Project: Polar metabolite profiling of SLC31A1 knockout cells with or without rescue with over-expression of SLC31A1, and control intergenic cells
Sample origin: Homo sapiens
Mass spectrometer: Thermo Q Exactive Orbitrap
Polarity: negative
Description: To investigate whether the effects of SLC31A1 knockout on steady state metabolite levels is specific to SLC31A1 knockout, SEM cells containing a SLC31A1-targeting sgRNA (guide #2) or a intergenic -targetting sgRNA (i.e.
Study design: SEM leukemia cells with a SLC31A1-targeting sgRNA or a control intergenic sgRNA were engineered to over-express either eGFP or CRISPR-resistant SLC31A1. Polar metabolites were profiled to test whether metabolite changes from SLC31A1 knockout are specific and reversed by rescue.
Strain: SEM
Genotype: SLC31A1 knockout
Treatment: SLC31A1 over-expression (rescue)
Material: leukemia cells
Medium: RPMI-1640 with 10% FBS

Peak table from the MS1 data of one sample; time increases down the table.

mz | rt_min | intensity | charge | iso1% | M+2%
198.061 | 12.88 | 3.0e5 | - | - | -
107.991 | 12.88 | 3.0e5 | - | - | -
168.984 | 12.88 | 2.8e5 | - | - | -
201.004 | 12.88 | 2.7e5 | - | - | -
337.042 | 12.94 | 1.3e6 | 1 | 11 | 1
297.883 | 12.94 | 2.6e5 | - | - | -
295.031 | 12.96 | 9.9e5 | 1 | 9 | -
153.991 | 12.96 | 5.7e5 | - | - | -
512.956 | 12.99 | 1.1e6 | 1 | 22 | 11
189.004 | 13.04 | 1.8e6 | 1 | 7 | -
116.987 | 13.04 | 2.7e5 | - | - | -
271.473 | 13.07 | 8.5e5 | - | - | -
565.933 | 13.07 | 2.6e5 | 1 | 28 | -
543.953 | 13.09 | 2.9e6 | 1 | 24 | 16
442.018 | 13.09 | 3.0e5 | 1 | 12 | -
105.019 | 13.10 | 1.8e6 | - | - | -
96.977 | 13.10 | 1.0e6 | - | - | -
265.020 | 13.10 | 7.1e5 | 1 | 11 | -
579.028 | 13.10 | 4.9e5 | 1 | 22 | -
100.934 | 13.10 | 4.4e5 | - | - | -
72.993 | 13.10 | 3.3e5 | - | - | -
138.965 | 13.10 | 3.0e5 | - | - | -
135.030 | 13.13 | 1.8e6 | - | - | -
247.009 | 13.15 | 2.2e6 | 1 | 9 | 3
117.986 | 13.15 | 1.3e6 | - | - | -
172.918 | 13.15 | 4.4e5 | - | - | -
118.987 | 13.15 | 4.2e5 | - | - | -
256.955 | 13.17 | 5.6e5 | 1 | 8 | -
138.020 | 13.18 | 1.6e6 | - | - | -
80.965 | 13.18 | 1.0e6 | - | - | -
135.030 | 13.26 | 1.7e6 | - | - | -
313.998 | 13.29 | 3.5e5 | - | - | -
427.941 | 13.29 | 2.6e5 | - | - | -
240.054 | 13.32 | 3.3e5 | - | - | -
163.025 | 13.37 | 3.8e5 | - | - | -
231.015 | 13.40 | 7.4e5 | 1 | 8 | -
159.030 | 13.40 | 6.4e5 | - | - | -
95.980 | 13.43 | 1.6e6 | - | - | -
138.020 | 13.43 | 1.5e6 | - | - | -
117.019 | 13.43 | 3.8e5 | - | - | -
204.999 | 13.45 | 5.5e5 | - | - | -
225.999 | 13.47 | 2.7e5 | - | - | -
135.030 | 13.48 | 1.9e6 | - | - | -
105.019 | 13.48 | 1.8e6 | - | - | -
261.025 | 13.48 | 3.1e5 | - | - | -
213.004 | 13.48 | 2.9e5 | - | - | -
80.965 | 13.51 | 1.0e6 | - | - | -
282.993 | 13.51 | 1.0e6 | - | - | -
247.009 | 13.51 | 9.2e5 | 1 | 9 | -
313.004 | 13.51 | 3.5e5 | - | - | -
288.950 | 13.51 | 3.4e5 | - | - | -
360.971 | 13.51 | 3.1e5 | - | - | -
428.838 | 13.51 | 3.1e5 | 1 | 30 | -
301.020 | 13.53 | 4.5e5 | - | - | -
303.036 | 13.53 | 3.0e5 | 1 | 14 | 14
153.112 | 13.59 | 4.6e5 | - | - | -
145.098 | 13.59 | 4.0e5 | - | - | -
110.025 | 13.59 | 3.7e5 | - | - | -
161.009 | 13.59 | 3.6e5 | - | - | -
135.030 | 13.62 | 1.7e6 | - | - | -
95.980 | 13.62 | 1.6e6 | - | - | -
201.999 | 13.62 | 7.0e5 | - | - | -
130.015 | 13.62 | 5.2e5 | - | - | -
258.921 | 13.62 | 5.1e5 | - | - | -
304.031 | 13.62 | 3.6e5 | - | - | -
396.970 | 13.62 | 3.0e5 | - | - | -
373.042 | 13.62 | 2.9e5 | - | - | -
277.020 | 13.67 | 5.6e5 | - | - | -
96.977 | 13.70 | 1.2e6 | - | - | -
159.527 | 13.70 | 5.3e5 | - | - | -
343.048 | 13.70 | 3.0e5 | 1 | 18 | -
502.014 | 13.72 | 1.8e6 | 1 | 20 | -
424.037 | 13.72 | 1.9e6 | 1 | 16 | -
110.025 | 13.72 | 1.2e6 | - | - | -
284.041 | 13.72 | 7.1e5 | 1 | 15 | -
289.020 | 13.72 | 4.5e5 | 1 | 17 | -
173.009 | 13.72 | 4.0e5 | - | - | -
215.997 | 13.72 | 3.6e5 | - | - | -
417.994 | 13.72 | 3.2e5 | - | - | -
196.061 | 13.72 | 2.9e5 | - | - | -
447.942 | 13.72 | 2.7e5 | 1 | 30 | 37
501.018 | 13.74 | 4.7e5 | - | - | -
342.044 | 13.75 | 2.2e6 | - | - | -
216.051 | 13.75 | 9.7e5 | 1 | 13 | -
364.026 | 13.75 | 7.8e5 | 1 | 11 | -
663.116 | 13.75 | 5.0e5 | 1 | 22 | -
423.040 | 13.75 | 4.9e5 | - | - | -
287.005 | 13.75 | 4.6e5 | 1 | 21 | -
328.048 | 13.75 | 3.6e5 | 1 | 12 | -
386.009 | 13.75 | 3.0e5 | 1 | 20 | -
172.061 | 13.75 | 2.9e5 | - | - | -
358.019 | 13.75 | 2.7e5 | - | - | -
105.019 | 13.80 | 1.5e6 | - | - | -
336.899 | 13.83 | 3.0e5 | - | - | -
138.020 | 13.86 | 1.5e6 | - | - | -
259.009 | 13.89 | 6.6e5 | 1 | 13 | -
139.975 | 13.91 | 3.4e5 | - | - | -
94.985 | 13.91 | 2.7e5 | - | - | -
135.030 | 14.02 | 1.5e6 | - | - | -
95.980 | 14.05 | 1.7e6 | - | - | -
154.947 | 14.07 | 1.2e6 | - | - | -
117.929 | 14.07 | 6.3e5 | - | - | -
396.970 | 14.07 | 3.2e5 | - | - | -
195.086 | 14.10 | 8.7e5 | - | - | -
369.198 | 14.10 | 6.6e5 | 1 | 13 | -
178.060 | 14.10 | 3.1e5 | - | - | -
174.955 | 14.10 | 3.0e5 | - | - | -
156.078 | 14.10 | 2.6e5 | - | - | -
131.083 | 14.13 | 2.1e6 | - | - | -
235.079 | 14.13 | 2.9e5 | - | - | -
313.931 | 14.16 | 7.0e5 | - | - | -
129.019 | 14.16 | 5.4e5 | - | - | -
183.113 | 14.18 | 2.1e6 | - | - | -
235.954 | 14.18 | 6.0e5 | - | - | -
173.957 | 14.18 | 4.7e5 | - | - | -
138.093 | 14.18 | 3.1e5 | - | - | -
114.934 | 14.18 | 2.8e5 | - | - | -
208.935 | 14.18 | 2.6e5 | - | - | -
138.020 | 14.21 | 1.5e6 | - | - | -
112.004 | 14.21 | 4.6e5 | - | - | -
95.980 | 14.24 | 1.6e6 | - | - | -
94.983 | 14.24 | 3.9e5 | - | - | -
94.993 | 14.24 | 2.7e5 | - | - | -
232.925 | 14.29 | 8.4e5 | - | - | -
105.019 | 14.34 | 1.4e6 | - | - | -
194.915 | 14.37 | 2.7e5 | - | - | -
95.980 | 14.43 | 1.6e6 | - | - | -
194.897 | 14.43 | 2.7e5 | - | - | -
301.020 | 14.48 | 2.9e5 | - | - | -
347.026 | 14.51 | 1.4e6 | 1 | 15 | 5
138.020 | 14.53 | 1.4e6 | - | - | -
105.019 | 14.53 | 1.3e6 | - | - | -
95.980 | 14.56 | 1.6e6 | - | - | -
135.030 | 14.56 | 1.4e6 | 1 | 5 | -
96.977 | 14.56 | 1.3e6 | - | - | -
166.054 | 14.56 | 3.9e5 | - | - | -
94.993 | 14.56 | 2.7e5 | - | - | -
194.897 | 14.59 | 2.9e5 | - | - | -
213.999 | 14.62 | 3.8e5 | - | - | -
494.891 | 14.72 | 5.1e5 | 1 | 28 | -
94.993 | 14.75 | 2.6e5 | - | - | -
350.861 | 14.78 | 3.1e6 | - | - | -
105.019 | 14.78 | 1.2e6 | - | - | -
216.854 | 14.78 | 3.2e5 | - | - | -
139.999 | 14.78 | 2.6e5 | - | - | -
95.980 | 14.81 | 1.8e6 | - | - | -
196.903 | 14.81 | 1.6e6 | - | - | -
294.179 | 14.81 | 3.5e5 | - | - | -
76.970 | 14.83 | 2.7e6 | - | - | -
192.911 | 14.83 | 1.9e6 | - | - | -
138.988 | 14.83 | 3.3e5 | - | - | -
121.030 | 14.83 | 2.6e5 | - | - | -
149.009 | 14.86 | 7.7e5 | - | - | -
351.861 | 14.89 | 8.7e5 | - | - | -
138.020 | 14.94 | 1.4e6 | - | - | -
270.889 | 14.94 | 1.0e6 | - | - | -
112.937 | 14.94 | 4.8e5 | - | - | -
352.858 | 14.94 | 4.1e5 | - | - | -
196.910 | 14.97 | 4.5e5 | - | - | -
95.980 | 15.00 | 1.5e6 | - | - | -
94.993 | 15.00 | 3.3e5 | - | - | -
274.888 | 15.02 | 2.8e5 | - | - | -
95.980 | 15.11 | 1.6e6 | - | - | -
80.965 | 15.11 | 8.9e5 | - | - | -
428.838 | 15.13 | 5.0e5 | - | - | -
274.881 | 15.16 | 1.6e6 | - | - | -
76.970 | 15.19 | 2.5e6 | - | - | -
105.019 | 15.19 | 1.1e6 | - | - | -
165.019 | 15.19 | 3.8e5 | - | - | -
135.945 | 15.27 | 4.2e5 | - | - | -
381.988 | 15.30 | 1.2e6 | 1 | 18 | 5
275.880 | 15.43 | 2.6e5 | 1 | 12 | -
95.980 | 15.46 | 1.7e6 | - | - | -
138.020 | 15.49 | 1.4e6 | - | - | -
238.892 | 15.49 | 1.2e6 | - | - | -
194.915 | 15.51 | 2.6e5 | - | - | -
76.970 | 15.54 | 2.5e6 | - | - | -
135.030 | 15.54 | 1.2e6 | - | - | -
245.039 | 15.54 | 7.4e5 | - | - | -
94.983 | 15.54 | 5.8e5 | - | - | -
94.984 | 15.54 | 2.6e5 | - | - | -
138.020 | 15.60 | 1.4e6 | - | - | -
152.989 | 15.62 | 3.5e5 | - | - | -
510.886 | 15.68 | 3.2e5 | - | - | -
94.983 | 15.71 | 4.3e5 | 1 | 15 | -
328.925 | 15.79 | 3.1e5 | - | - | -
76.970 | 15.81 | 2.5e6 | - | - | -
95.980 | 15.81 | 1.7e6 | - | - | -
105.019 | 15.84 | 9.7e5 | - | - | -
138.020 | 15.87 | 1.4e6 | - | - | -
444.948 | 15.87 | 1.1e6 | 1 | 17 | -
406.903 | 15.87 | 4.3e5 | - | - | -
278.999 | 15.90 | 4.6e5 | 1 | 11 | -
96.985 | 15.90 | 3.2e5 | - | - | -
80.965 | 15.95 | 8.4e5 | - | - | -
138.020 | 16.03 | 1.3e6 | - | - | -
245.971 | 16.03 | 2.5e5 | - | - | -
105.019 | 16.09 | 1.1e6 | - | - | -
96.977 | 16.11 | 1.2e6 | - | - | -
351.003 | 16.13 | 3.2e5 | 1 | 14 | 35
76.970 | 16.14 | 2.7e6 | - | - | -
95.980 | 16.14 | 1.6e6 | - | - | -
138.020 | 16.17 | 1.3e6 | - | - | -
214.983 | 16.17 | 8.6e5 | 1 | 8 | -
105.019 | 16.25 | 9.8e5 | - | - | -
95.980 | 16.31 | 1.6e6 | - | - | -
105.019 | 16.36 | 9.8e5 | - | - | -
198.004 | 16.36 | 5.1e5 | - | - | -
94.993 | 16.41 | 3.5e5 | - | - | -
135.030 | 16.44 | 1.0e6 | - | - | -
80.965 | 16.44 | 8.2e5 | - | - | -
105.019 | 16.47 | 1.0e6 | - | - | -
94.984 | 16.47 | 2.5e5 | - | - | -
138.020 | 16.61 | 1.3e6 | - | - | -
135.030 | 16.61 | 9.6e5 | - | - | -
231.974 | 16.77 | 2.6e5 | - | - | -
105.019 | 16.80 | 1.0e6 | 1 | 4 | -
94.993 | 16.82 | 4.1e5 | - | - | -
138.020 | 16.85 | 1.2e6 | - | - | -
80.965 | 16.85 | 7.8e5 | - | - | -
105.019 | 16.88 | 1.0e6 | - | - | -
105.989 | 16.88 | 2.9e5 | - | - | -
94.993 | 16.91 | 4.0e5 | - | - | -
95.980 | 16.93 | 1.7e6 | - | - | -
96.977 | 16.96 | 1.1e6 | - | - | -
235.954 | 16.96 | 3.7e5 | - | - | -
138.020 | 16.99 | 1.3e6 | - | - | -
135.030 | 16.99 | 9.0e5 | - | - | -
94.993 | 17.15 | 4.5e5 | - | - | -
313.931 | 17.18 | 4.9e5 | - | - | -
172.970 | 17.21 | 3.1e5 | - | - | -
94.993 | 17.26 | 4.3e5 | - | - | -
76.970 | 17.31 | 2.1e6 | - | - | -
138.020 | 17.42 | 1.3e6 | - | - | -
135.030 | 17.48 | 8.2e5 | 1 | 5 | -
146.966 | 17.51 | 1.7e6 | - | - | -
362.993 | 17.51 | 1.1e6 | - | - | -
96.977 | 17.51 | 8.8e5 | - | - | -
94.993 | 17.51 | 4.4e5 | - | - | -
80.965 | 17.56 | 8.6e5 | - | - | -
101.981 | 17.59 | 5.2e5 | - | - | -
244.906 | 17.67 | 3.3e5 | - | - | -
200.957 | 17.67 | 2.8e5 | - | - | -
438.929 | 17.69 | 7.0e5 | - | - | -
259.984 | 17.69 | 3.4e5 | - | - | -
82.975 | 17.69 | 3.2e5 | - | - | -
346.914 | 17.69 | 2.8e5 | - | - | -
266.929 | 17.69 | 2.5e5 | - | - | -
180.926 | 17.72 | 7.5e5 | - | - | -
148.964 | 17.72 | 2.7e5 | - | - | -
286.890 | 17.75 | 7.7e5 | - | - | -
254.928 | 17.75 | 7.6e5 | - | - | -
416.947 | 17.75 | 6.6e5 | 1 | 20 | -
173.957 | 17.75 | 4.7e5 | - | - | -
102.990 | 17.75 | 3.8e5 | - | - | -
456.940 | 17.75 | 3.6e5 | - | - | -
81.015 | 17.75 | 2.6e5 | - | - | -
144.975 | 17.77 | 3.2e6 | - | - | -
134.973 | 17.77 | 1.5e6 | - | - | -
162.953 | 17.77 | 1.2e6 | - | - | -
246.898 | 17.77 | 7.0e5 | - | - | -
222.927 | 17.77 | 5.9e5 | - | - | -
270.942 | 17.77 | 5.2e5 | - | - | -
167.961 | 17.77 | 5.2e5 | - | - | -
384.876 | 17.77 | 4.3e5 | - | - | -
260.952 | 17.77 | 4.3e5 | - | - | -
163.015 | 17.77 | 3.8e5 | - | - | -
440.829 | 17.77 | 3.7e5 | - | - | -
315.401 | 17.77 | 3.2e5 | 2 | 50 | -
219.969 | 17.77 | 2.6e5 | - | - | -
256.927 | 17.80 | 1.3e6 | - | - | -
335.398 | 17.80 | 1.2e6 | - | - | -
124.001 | 17.80 | 1.2e6 | - | - | -
204.970 | 17.80 | 8.0e5 | - | - | -
352.862 | 17.80 | 7.7e5 | - | - | -
334.917 | 17.80 | 7.7e5 | - | - | -
389.877 | 17.80 | 6.0e5 | - | - | -
262.919 | 17.80 | 4.8e5 | - | - | -
489.854 | 17.80 | 4.6e5 | - | - | -
653.793 | 17.80 | 4.5e5 | - | - | -
188.930 | 17.80 | 4.4e5 | - | - | -
122.972 | 17.80 | 4.3e5 | - | - | -
207.953 | 17.80 | 4.1e5 | - | - | -
182.923 | 17.80 | 4.0e5 | - | - | -
297.914 | 17.80 | 3.5e5 | - | - | -
191.950 | 17.80 | 3.5e5 | - | - | -
248.895 | 17.80 | 3.4e5 | - | - | -
150.962 | 17.80 | 3.1e5 | - | - | -
414.881 | 17.80 | 3.1e5 | - | - | -
165.973 | 17.80 | 2.7e5 | - | - | -
130.087 | 17.80 | 2.7e5 | - | - | -
401.370 | 17.83 | 3.4e6 | 1 | 9 | -
228.922 | 17.83 | 1.2e6 | - | - | -
666.782 | 17.83 | 1.2e6 | - | - | -
156.955 | 17.83 | 1.1e6 | - | - | -
614.801 | 17.83 | 1.1e6 | 1 | 14 | -
845.224 | 17.83 | 1.1e6 | 2 | 68 | -
548.830 | 17.83 | 1.0e6 | - | - | -
334.880 | 17.83 | 9.1e5 | - | - | -
402.884 | 17.83 | 7.9e5 | - | - | -
123.971 | 17.83 | 7.2e5 | - | - | -
400.896 | 17.83 | 6.6e5 | - | - | -
917.699 | 17.83 | 5.7e5 | - | - | -
228.916 | 17.83 | 4.6e5 | - | - | -
376.907 | 17.83 | 4.1e5 | - | - | -
547.327 | 17.83 | 4.1e5 | - | - | -
720.766 | 17.83 | 3.9e5 | - | - | -
759.757 | 17.83 | 3.9e5 | - | - | -
334.869 | 17.83 | 3.3e5 | - | - | -
288.888 | 17.83 | 3.3e5 | - | - | -
440.836 | 17.83 | 2.9e5 | - | - | -
79.864 | 17.83 | 2.8e5 | - | - | -
73.978 | 17.83 | 2.8e5 | - | - | -
229.023 | 17.83 | 2.7e5 | - | - | -
70.312 | 17.83 | 2.6e5 | - | - | -
277.925 | 17.85 | 1.1e6 | - | - | -
453.850 | 17.85 | 3.3e6 | 1 | 10 | -
908.707 | 17.85 | 2.7e6 | - | - | -
348.388 | 17.85 | 2.7e6 | 2 | 58 | -
272.922 | 17.85 | 2.0e6 | - | - | -
633.295 | 17.85 | 1.9e6 | - | - | -
802.738 | 17.85 | 1.7e6 | - | - | -
526.829 | 17.85 | 1.4e6 | 1 | 14 | -
560.316 | 17.85 | 1.4e6 | - | - | -
613.299 | 17.85 | 1.4e6 | - | - | -
354.892 | 17.85 | 1.2e6 | - | - | -
579.811 | 17.85 | 1.2e6 | 1 | 24 | -
860.047 | 17.85 | 1.1e6 | - | - | -
739.760 | 17.85 | 7.8e5 | - | - | -
898.205 | 17.85 | 7.4e5 | - | - | -
91.639 | 17.85 | 7.0e5 | - | - | -
242.945 | 17.85 | 6.8e5 | - | - | -
228.947 | 17.85 | 6.5e5 | - | - | -
683.440 | 17.85 | 6.3e5 | - | - | -
392.855 | 17.85 | 6.2e5 | - | - | -
520.846 | 17.85 | 5.4e5 | - | - | -
82.975 | 17.85 | 5.2e5 | - | - | -
230.947 | 17.85 | 4.4e5 | - | - | -
168.961 | 17.85 | 3.4e5 | - | - | -
372.893 | 17.85 | 3.2e5 | - | - | -
334.923 | 17.85 | 3.1e5 | - | - | -
311.930 | 17.85 | 3.1e5 | - | - | -
253.932 | 17.85 | 2.7e5 | - | - | -
314.900 | 17.87 | 2.8e6 | - | - | -
295.405 | 17.87 | 4.9e5 | - | - | -
434.856 | 17.87 | 4.1e5 | - | - | -
877.708 | 17.88 | 3.1e6 | - | - | -
897.704 | 17.88 | 3.0e6 | 1 | 12 | -
970.682 | 17.88 | 2.9e6 | - | - | -
368.384 | 17.88 | 2.9e6 | - | - | -
230.936 | 17.88 | 2.5e6 | - | - | -
719.263 | 17.88 | 1.6e6 | 2 | 88 | -
270.928 | 17.88 | 1.4e6 | - | - | -
190.955 | 17.88 | 1.4e6 | - | - | -
789.404 | 17.88 | 1.3e6 | - | - | -
792.242 | 17.88 | 1.1e6 | 2 | 84 | -
983.671 | 17.88 | 1.0e6 | - | - | -
838.056 | 17.88 | 9.8e5 | - | - | -
171.960 | 17.88 | 8.1e5 | - | - | -
237.932 | 17.88 | 7.0e5 | - | - | -
310.935 | 17.88 | 5.3e5 | - | - | -
895.367 | 17.88 | 5.2e5 | - | - | -
294.886 | 17.88 | 4.9e5 | - | - | -
696.771 | 17.88 | 4.8e5 | - | - | -
100.002 | 17.88 | 4.3e5 | - | - | -
314.919 | 17.88 | 3.5e5 | - | - | -
183.984 | 17.88 | 3.1e5 | - | - | -
83.726 | 17.88 | 3.1e5 | - | - | -
76.199 | 17.88 | 2.8e5 | - | - | -
168.973 | 17.88 | 2.7e5 | - | - | -
103.411 | 17.88 | 2.7e5 | - | - | -
363.886 | 17.88 | 2.6e5 | - | - | -
667.284 | 17.88 | 2.6e5 | - | - | -
70.313 | 17.88 | 2.5e5 | - | - | -
336.901 | 17.90 | 2.4e6 | 1 | 7 | -
416.900 | 17.90 | 3.5e5 | - | - | -
484.868 | 17.90 | 2.5e5 | - | - | -
692.782 | 17.91 | 2.5e6 | 1 | 7 | -
295.907 | 17.91 | 2.2e6 | - | - | -
950.686 | 17.91 | 1.9e6 | - | - | -
387.879 | 17.91 | 1.8e6 | - | - | -
686.277 | 17.91 | 1.6e6 | - | - | -
586.818 | 17.91 | 1.4e6 | - | - | -
739.260 | 17.91 | 1.3e6 | 1 | 15 | -
772.245 | 17.91 | 1.2e6 | 2 | 69 | -
296.919 | 17.91 | 1.2e6 | - | - | -
931.693 | 17.91 | 1.1e6 | 1 | 44 | -
162.967 | 17.91 | 1.0e6 | - | - | -
343.896 | 17.91 | 9.5e5 | - | - | -
825.228 | 17.91 | 9.2e5 | - | - | -
468.856 | 17.91 | 7.7e5 | - | - | -
767.413 | 17.91 | 7.6e5 | - | - | -
560.817 | 17.91 | 7.0e5 | - | - | -
654.791 | 17.91 | 5.6e5 | - | - | -
124.972 | 17.91 | 5.2e5 | - | - | -
732.092 | 17.91 | 5.2e5 | - | - | -
91.638 | 17.91 | 4.9e5 | - | - | -
454.352 | 17.91 | 4.7e5 | 2 | 72 | -
220.919 | 17.91 | 4.6e5 | - | - | -
205.966 | 17.91 | 3.9e5 | - | - | -
